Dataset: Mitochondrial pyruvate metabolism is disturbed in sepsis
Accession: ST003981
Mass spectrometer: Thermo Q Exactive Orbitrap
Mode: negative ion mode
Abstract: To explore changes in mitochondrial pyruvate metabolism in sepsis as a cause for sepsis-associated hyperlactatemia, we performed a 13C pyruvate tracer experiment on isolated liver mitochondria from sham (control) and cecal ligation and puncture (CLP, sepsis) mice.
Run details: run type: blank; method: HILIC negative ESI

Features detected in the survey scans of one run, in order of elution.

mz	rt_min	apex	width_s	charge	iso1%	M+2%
212.080	32.60	6.3e5	9	-	-	-
514.459	32.60	4.1e5	37	-	-	-
115.923	32.60	3.1e5	25	-	-	-
85.029	32.61	7.7e5	10	-	-	-
463.327	32.63	1.9e6	223	-	-	-
323.305	32.63	7.8e5	22	1	24	-
487.375	32.64	1.1e6	22	1	28	-
844.605	32.64	7.2e5	136	-	-	-
407.309	32.64	3.6e5	5	-	-	-
705.552	32.65	8.1e5	115	-	-	-
554.390	32.65	6.8e5	22	-	-	-
464.331	32.65	4.9e5	189	-	-	-
539.370	32.66	5.0e5	18	-	-	-
513.346	32.67	2.4e6	22	1	30	29
609.321	32.67	5.4e5	18	-	-	-
454.353	32.67	4.9e5	30	-	-	-
341.315	32.68	7.8e5	18	-	-	-
383.326	32.68	5.1e5	22	-	-	-
394.331	32.69	8.8e5	14	1	25	-
212.070	32.69	6.2e5	6	-	-	-
161.046	32.72	1.1e7	8	-	-	-
75.009	32.72	2.0e6	20	-	-	-
332.269	32.72	1.6e6	106	-	-	-
432.384	32.72	9.9e5	17	1	30	-
85.029	32.72	7.9e5	5	-	-	-
393.292	32.72	6.5e5	9	-	-	-
147.030	32.72	4.9e5	25	-	-	-
136.077	32.72	3.1e5	112	-	-	-
407.309	32.73	3.5e5	10	-	-	-
482.432	32.73	3.0e5	49	-	-	-
598.517	32.75	6.4e5	71	-	-	-
540.365	32.76	4.3e5	21	-	-	-
161.045	32.78	9.4e6	4	-	-	-
597.368	32.79	5.1e5	199	-	-	-
335.269	32.80	1.2e6	26	1	25	-
455.384	32.81	7.7e6	17	1	27	4
537.391	32.81	4.3e6	22	1	32	-
553.386	32.81	2.0e6	22	-	-	-
819.593	32.81	1.2e6	179	-	-	-
819.636	32.81	5.5e5	103	-	-	-
415.353	32.81	3.9e5	29	-	-	-
395.363	32.82	6.0e6	15	1	25	4
393.293	32.82	6.6e5	14	-	-	-
147.030	32.82	4.9e5	9	-	-	-
431.340	32.83	1.9e6	16	-	-	-
433.337	32.83	6.3e5	19	1	27	-
183.033	32.83	3.7e5	300	-	-	-
85.029	32.84	7.4e5	5	-	-	-
407.309	32.85	3.2e5	5	-	-	-
378.336	32.86	1.3e6	18	-	-	-
438.358	32.87	3.8e6	18	1	27	-
457.364	32.87	6.7e5	31	-	-	-
519.390	32.87	3.3e5	116	-	-	-
345.281	32.87	9.3e6	180	1	17	2
407.300	32.87	6.2e5	254	-	-	-
403.306	32.87	5.1e5	109	-	-	-
432.343	32.87	4.9e5	16	-	-	-
533.370	32.87	3.9e5	66	-	-	-
161.046	32.88	9.9e6	16	-	-	-
123.012	32.88	1.9e6	208	-	-	-
406.307	32.90	3.8e6	251	-	-	-
818.589	32.90	2.4e6	190	-	-	-
279.243	32.90	1.3e6	32	1	20	-
469.364	32.90	8.4e5	20	-	-	-
568.506	32.90	7.2e5	14	1	37	-
313.077	32.90	6.9e5	13	-	-	-
465.406	32.90	4.7e5	17	-	-	-
706.555	32.90	4.4e5	109	-	-	-
820.639	32.90	3.2e5	118	-	-	-
393.293	32.91	6.0e5	6	-	-	-
820.595	32.92	3.5e5	133	-	-	-
379.339	32.93	3.3e5	20	-	-	-
85.029	32.94	8.6e5	13	-	-	-
212.070	32.94	7.5e5	4	-	-	-
698.440	32.94	6.1e5	144	-	-	-
845.608	32.94	3.8e5	87	-	-	-
75.009	32.95	1.7e6	4	-	-	-
377.271	32.95	1.6e6	240	-	-	-
527.407	32.97	3.5e5	18	-	-	-
346.285	33.00	1.6e6	4	-	-	-
507.372	33.00	8.3e5	133	-	-	-
147.030	33.01	3.9e5	9	-	-	-
165.041	33.01	3.6e5	17	-	-	-
484.411	33.01	3.3e5	22	-	-	-
445.353	33.02	3.8e6	120	1	23	8
469.437	33.03	1.7e6	16	-	-	-
424.389	33.03	9.4e5	21	-	-	-
507.380	33.03	6.9e5	202	-	-	-
393.292	33.03	5.9e5	14	-	-	-
600.532	33.04	4.1e5	78	1	41	-
105.019	33.05	3.4e5	20	-	-	-
212.070	33.06	6.4e5	16	-	-	-
470.440	33.06	4.7e5	17	-	-	-
407.309	33.06	3.8e5	16	-	-	-
483.281	33.07	3.4e5	109	-	-	-
526.459	33.10	9.2e5	41	-	-	-
212.080	33.11	5.1e5	8	-	-	-
471.380	33.11	4.6e5	18	-	-	-
492.405	33.15	7.5e5	17	-	-	-
215.074	33.15	4.6e5	163	-	-	-
